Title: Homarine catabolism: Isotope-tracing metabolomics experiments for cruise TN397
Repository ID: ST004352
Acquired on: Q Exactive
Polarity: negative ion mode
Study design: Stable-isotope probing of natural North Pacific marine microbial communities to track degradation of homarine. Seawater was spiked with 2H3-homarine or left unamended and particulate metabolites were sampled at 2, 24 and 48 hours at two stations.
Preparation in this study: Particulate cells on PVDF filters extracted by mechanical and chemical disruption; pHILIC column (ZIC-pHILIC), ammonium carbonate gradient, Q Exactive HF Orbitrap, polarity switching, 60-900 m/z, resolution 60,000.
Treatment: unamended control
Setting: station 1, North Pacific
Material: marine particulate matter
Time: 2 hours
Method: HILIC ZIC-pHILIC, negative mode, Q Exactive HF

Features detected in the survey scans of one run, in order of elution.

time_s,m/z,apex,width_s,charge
601,147.067,3.2e5,4,-
601,175.062,3.1e5,4,-
601,159.067,2.9e5,5,-
601,172.028,2.8e5,4,-
601,135.067,2.8e5,4,-
601,108.019,2.7e5,4,-
601,105.045,2.6e5,5,-
601,160.062,2.2e5,4,-
601,84.019,2.0e5,4,-
601,149.046,1.9e5,4,-
601,150.066,1.9e5,6,-
601,186.078,1.8e5,6,-
601,162.067,1.8e5,4,-
601,189.078,1.7e5,4,-
601,161.046,1.6e5,4,-
601,116.024,1.6e5,8,-
601,108.056,1.6e5,4,-
601,173.083,1.6e5,5,-
601,177.078,1.5e5,4,-
601,111.019,1.5e5,8,-
601,119.024,1.5e5,4,-
601,152.046,1.4e5,5,-
601,172.062,1.4e5,4,-
601,133.040,1.4e5,4,-
601,138.066,1.3e5,5,-
601,202.073,1.3e5,4,-
601,140.046,1.3e5,4,-
601,186.043,1.3e5,4,-
601,200.094,1.2e5,5,-
601,160.051,1.2e5,4,-
601,99.019,1.1e5,9,-
601,187.062,1.1e5,6,-
601,190.073,1.1e5,5,-
601,158.046,1.1e5,6,-
601,174.025,1.0e5,5,-
601,120.019,9.8e4,6,-
601,164.046,9.5e4,6,-
601,151.062,9.5e4,6,-
601,184.062,9.5e4,5,-
601,117.020,9.4e4,4,-
601,216.089,9.4e4,6,-
601,138.030,9.1e4,6,-
601,94.004,9.1e4,4,-
601,137.046,8.8e4,4,-
601,113.035,8.5e4,5,-
601,84.027,8.4e4,5,-
601,139.050,8.3e4,5,-
601,126.030,8.2e4,5,-
601,162.078,8.2e4,6,-
601,110.024,7.7e4,6,-
601,225.089,7.7e4,5,-
601,156.056,7.5e4,5,-
601,98.035,7.4e4,5,-
601,183.067,6.6e4,8,-
601,151.051,6.5e4,6,-
601,228.089,6.3e4,5,-
601,143.035,5.9e4,4,-
601,185.083,5.8e4,6,-
601,200.058,5.5e4,7,-
601,146.046,5.4e4,5,-
601,174.043,5.0e4,8,-
601,85.003,4.9e4,5,-
603,74.939,5.2e5,34,-
604,289.070,1.6e5,12,-
604,291.067,5.4e4,12,-
606,105.018,5.3e4,16,-
608,61.017,1.9e5,7,-
609,128.891,6.1e5,23,-
609,131.035,5.7e5,6,-
609,89.969,5.5e5,11,-
609,78.918,5.5e5,3,-
609,90.009,3.2e5,4,-
609,163.062,2.8e5,6,-
609,172.028,2.7e5,5,-
609,108.019,2.5e5,5,-
609,135.067,2.2e5,5,-
609,160.062,2.0e5,5,-
609,84.019,2.0e5,5,-
609,175.062,2.0e5,6,-
609,179.057,1.6e5,5,-
609,149.046,1.3e5,6,-
609,186.043,1.3e5,5,-
609,108.056,1.3e5,5,-
609,189.078,1.1e5,7,-
609,80.024,1.1e5,26,-
609,200.094,1.1e5,7,-
609,202.073,1.1e5,10,-
609,94.004,1.0e5,5,-
609,174.078,8.9e4,6,-
609,164.046,7.0e4,7,-
609,176.023,6.4e4,11,-
609,98.035,6.1e4,8,-
609,498.325,5.5e4,20,-
609,145.017,5.4e4,20,-
609,132.019,5.3e4,9,-
610,134.035,4.8e5,6,-
610,148.051,3.5e5,6,-
610,94.924,3.4e5,20,-
610,99.019,1.0e5,5,-
610,94.040,8.5e4,5,-
610,516.992,6.5e4,13,-
610,166.062,6.3e4,5,-
610,195.044,6.1e4,7,-
610,93.020,6.1e4,7,-
610,259.936,4.7e4,8,-
611,96.921,6.8e4,19,-
612,128.891,6.2e5,8,-
612,161.046,1.1e5,7,-
612,135.055,5.5e4,8,-
614,61.017,1.8e5,7,-
616,61.001,8.9e4,14,-
616,166.036,4.8e4,9,-
619,94.924,3.7e5,10,-
619,104.024,9.2e4,6,-
619,173.046,7.4e4,7,-
619,113.035,6.9e4,6,-
620,145.051,5.7e5,5,-
620,92.927,5.5e5,19,-
620,66.009,5.3e5,4,-
620,134.035,4.9e5,4,-
620,133.051,4.8e5,5,1
620,131.035,4.8e5,5,-
620,122.035,4.5e5,4,-
620,80.916,4.1e5,5,-
620,148.051,4.0e5,4,-
620,92.024,3.9e5,18,-
620,78.918,3.6e5,4,-
620,118.040,3.5e5,5,-
620,136.051,3.4e5,4,-
620,163.062,3.2e5,4,-
620,90.009,3.0e5,5,-
620,82.040,2.7e5,4,-
620,108.019,2.6e5,4,-
620,95.024,2.5e5,5,-
620,96.959,2.5e5,5,-
620,157.051,2.4e5,5,-
620,147.067,2.4e5,5,-
620,159.067,2.2e5,5,-
620,175.062,2.1e5,4,-
620,135.067,2.1e5,4,-
620,172.028,1.9e5,4,-
620,179.057,1.9e5,4,-
620,84.019,1.8e5,4,-
620,149.046,1.6e5,5,-
620,160.062,1.5e5,5,-
620,150.066,1.4e5,5,-
620,111.019,1.3e5,5,-
620,186.078,1.3e5,5,-
620,119.024,1.3e5,5,-
620,154.017,1.2e5,20,-
620,162.067,1.2e5,5,-
620,108.056,1.2e5,4,-
620,99.019,1.2e5,8,-
620,172.062,1.2e5,5,-
620,125.035,1.2e5,5,-
620,177.078,1.2e5,4,-
620,189.078,1.2e5,4,-
620,152.046,1.1e5,4,-
620,161.046,1.1e5,5,-
620,94.040,1.1e5,5,-
620,202.073,1.1e5,4,-
620,138.066,1.1e5,5,-
620,198.078,1.1e5,5,-
620,137.035,9.8e4,5,-
620,133.040,9.0e4,4,-
620,94.004,8.9e4,4,-
620,173.083,8.9e4,5,-
620,146.071,8.7e4,5,-
620,174.078,8.5e4,6,-
620,200.094,8.4e4,5,-
620,178.062,8.1e4,4,-
620,186.043,8.0e4,5,-
620,174.025,7.9e4,5,-
620,184.062,7.7e4,6,-
620,166.061,7.6e4,5,-
620,139.050,7.3e4,5,-
620,190.073,7.3e4,4,-
620,164.046,7.3e4,6,-
620,96.008,7.2e4,5,-
620,187.062,7.2e4,5,-
620,146.035,7.2e4,4,-
620,138.030,7.1e4,5,-
620,160.051,7.0e4,5,-
620,140.046,7.0e4,6,-
620,117.019,6.9e4,4,-
620,216.089,6.8e4,5,-
620,150.030,6.7e4,5,-
620,123.019,6.3e4,5,-
620,162.078,6.2e4,5,-
620,126.030,6.0e4,4,-
620,201.078,5.8e4,5,-
620,191.093,5.7e4,5,-
620,188.057,5.6e4,4,-
620,213.089,5.5e4,7,-
620,148.062,5.3e4,5,-
620,110.024,5.0e4,5,-
621,144.056,9.0e4,6,-
621,327.120,5.9e4,12,-
621,191.057,5.8e4,4,-
621,169.051,4.6e4,16,-
623,96.921,7.4e4,16,-
624,61.017,1.2e5,7,-
624,96.918,5.1e4,9,-
626,94.924,3.2e5,8,-
627,110.916,8.2e4,49,-
627,178.949,5.0e4,44,-
628,61.001,8.8e4,4,-
628,694.003,6.8e4,33,-
628,302.981,5.8e4,19,-
628,352.989,5.1e4,34,-
632,146.966,5.0e4,41,-
633,99.019,8.9e4,15,-
633,145.017,5.2e4,11,-
634,519.987,5.1e4,21,-
635,569.995,6.6e4,18,-
636,167.020,4.8e5,14,-
636,245.043,1.3e5,11,-
636,407.989,1.3e5,35,-
636,327.486,9.5e4,26,-
636,381.488,5.9e4,23,-
636,840.003,5.7e4,26,-
636,677.000,5.2e4,14,-
637,332.479,6.8e4,17,-
637,693.337,6.7e4,15,-
637,544.491,5.7e4,19,-
638,301.983,3.4e5,44,-
638,358.980,9.5e4,33,-
638,96.921,6.0e4,15,-
638,516.659,4.9e4,16,-
638,492.487,4.7e4,22,-
638,94.924,3.5e5,12,-
638,135.029,1.6e5,13,-
638,127.942,1.3e5,43,-
638,411.983,1.1e5,30,-
638,436.488,9.6e4,29,-
638,695.333,7.8e4,17,-
638,694.668,7.5e4,20,-
638,570.993,6.7e4,18,-
638,465.985,6.2e4,14,-
638,438.485,6.1e4,19,-
639,123.948,3.2e5,49,-
639,328.484,1.7e5,42,-
639,331.480,1.1e5,42,-
639,621.999,7.8e4,12,-
639,252.974,7.2e4,35,-
639,836.676,6.9e4,20,3
639,160.061,6.1e4,13,-
639,730.004,5.6e4,12,1
639,545.491,4.6e4,25,-
640,246.982,1.8e5,45,-
640,383.485,9.8e4,30,-
640,838.006,9.0e4,18,-
640,353.988,6.7e4,33,-
640,513.996,6.2e4,27,-
640,499.656,6.2e4,14,-
640,458.996,5.2e4,21,-
641,487.494,4.7e4,19,-
643,303.980,2.9e5,41,-
643,106.922,2.3e5,54,-
643,409.986,1.6e5,42,-
643,174.077,1.6e5,12,-
643,598.494,8.6e4,19,1
643,466.984,7.2e4,36,-
643,134.883,7.2e4,40,-
643,696.665,7.2e4,19,-
643,498.325,6.8e4,10,-
643,625.994,6.2e4,28,-
643,571.992,4.9e4,17,-
644,125.945,3.0e5,56,-
644,623.996,9.2e4,27,-
644,622.998,9.1e4,28,-
644,437.487,8.9e4,22,-
644,384.483,7.6e4,30,-
644,697.330,5.7e4,15,-
644,838.672,5.6e4,11,3
644,659.332,5.2e4,6,-
644,542.495,5.0e4,18,-
645,144.969,4.3e5,55,-
645,108.919,2.2e5,54,-
645,354.986,2.1e5,35,-
645,330.481,1.7e5,42,-
645,299.986,1.7e5,41,-
645,461.991,1.0e5,33,-
645,517.990,9.5e4,35,-
645,410.985,9.1e4,7,-
645,488.493,6.4e4,40,-
646,197.973,5.6e5,59,-
646,356.983,2.4e5,39,-
646,250.976,1.9e5,55,-
646,355.985,1.6e5,43,-
646,91.966,1.5e5,48,-
646,515.993,1.3e5,18,-
646,463.988,1.3e5,38,-
646,305.977,1.2e5,44,-
646,382.486,1.1e5,24,-
646,597.495,9.9e4,26,-
646,179.056,8.9e4,13,-
646,408.988,8.8e4,31,-
646,624.995,8.7e4,21,-
646,595.498,7.6e4,31,-
646,435.489,7.2e4,33,-
647,329.483,2.3e5,42,-
647,464.986,1.9e5,43,-
647,490.490,1.1e5,20,-
647,357.982,1.1e5,42,-
647,489.491,9.9e4,31,-
647,596.497,9.8e4,32,-
647,568.997,8.1e4,5,-
647,491.489,8.0e4,23,-
647,516.991,7.6e4,26,-
647,498.991,7.0e4,7,-
647,543.493,7.0e4,18,-
647,695.999,6.5e4,14,-
647,434.491,6.2e4,19,-
647,839.338,6.0e4,6,-
648,199.970,1.3e5,45,-
648,836.010,8.0e4,18,-
648,289.070,5.8e4,13,-
648,783.005,5.1e4,6,-
648,514.994,4.8e4,21,-
649,184.007,2.6e5,201,-
649,462.990,2.5e5,41,-
649,460.993,1.5e5,55,-
649,148.863,5.8e4,42,-
649,541.496,5.7e4,17,-
649,785.004,4.6e4,26,-
650,110.925,3.3e5,4,-
650,124.006,3.0e5,4,-
650,97.018,5.1e4,20,-
651,157.010,1.1e5,12,-
651,217.048,8.2e4,14,-
651,118.050,5.9e4,13,-
653,61.001,1.0e5,4,-
653,99.019,9.1e4,9,-
653,116.001,5.2e4,11,-
654,92.927,5.7e5,24,-
654,111.926,8.5e4,12,-
655,110.925,5.1e5,8,-
655,112.922,4.0e5,15,1
655,126.903,1.3e5,12,-
655,128.900,1.3e5,11,-
656,94.924,4.5e5,12,-
656,199.004,1.1e5,11,-
656,96.921,8.3e4,14,-
656,346.056,4.8e4,8,-
656,96.951,4.7e4,13,-
657,122.035,2.1e5,8,-
657,144.869,2.1e5,44,-
657,146.866,1.8e5,44,-
657,93.008,1.6e5,12,-
657,160.051,6.1e4,11,-
658,108.936,9.3e4,9,-
658,330.919,8.7e4,6,-
658,135.067,6.1e4,26,-
659,128.032,5.5e5,4,-
659,92.959,2.5e5,14,-
659,134.883,2.5e5,6,-
659,134.894,2.3e5,9,-
659,94.956,1.1e5,13,-
659,99.969,1.0e5,15,-
659,312.909,7.4e4,4,-
659,100.970,6.2e4,22,-
660,210.931,4.6e5,10,-
660,159.905,2.2e5,4,-
660,182.930,1.5e5,4,-
660,209.934,1.3e5,9,-
660,136.891,7.3e4,6,-
660,74.961,7.1e4,16,-
660,216.089,4.9e4,10,-
660,148.062,4.8e4,9,-
660,132.867,4.8e4,18,-
662,133.040,7.0e4,11,-
662,288.909,5.2e4,16,-
662,150.950,4.6e4,11,-
663,128.032,5.1e5,13,-
663,90.970,4.8e5,6,-
663,171.138,6.3e4,9,-
663,170.833,5.4e4,9,-
663,129.030,4.9e4,24,-
664,214.079,6.2e4,11,-
665,61.017,6.3e5,7,-
665,286.912,1.1e5,14,-
665,166.054,5.4e5,80,-
665,138.030,5.7e4,32,-
666,122.035,2.6e5,9,-
666,232.925,5.8e4,17,-
666,158.046,4.8e4,15,-
666,200.094,4.6e4,11,-
667,154.061,6.2e4,12,-
667,61.043,5.5e4,21,-
667,225.089,5.0e4,9,-
668,90.970,5.6e5,6,-
668,101.023,1.2e5,11,-
669,119.024,9.6e4,10,-
669,165.040,6.5e4,12,-
669,84.027,5.6e4,33,-
669,108.039,5.2e4,16,-
669,94.040,4.9e4,9,-
669,137.046,4.7e4,9,-
670,95.975,2.8e5,14,-
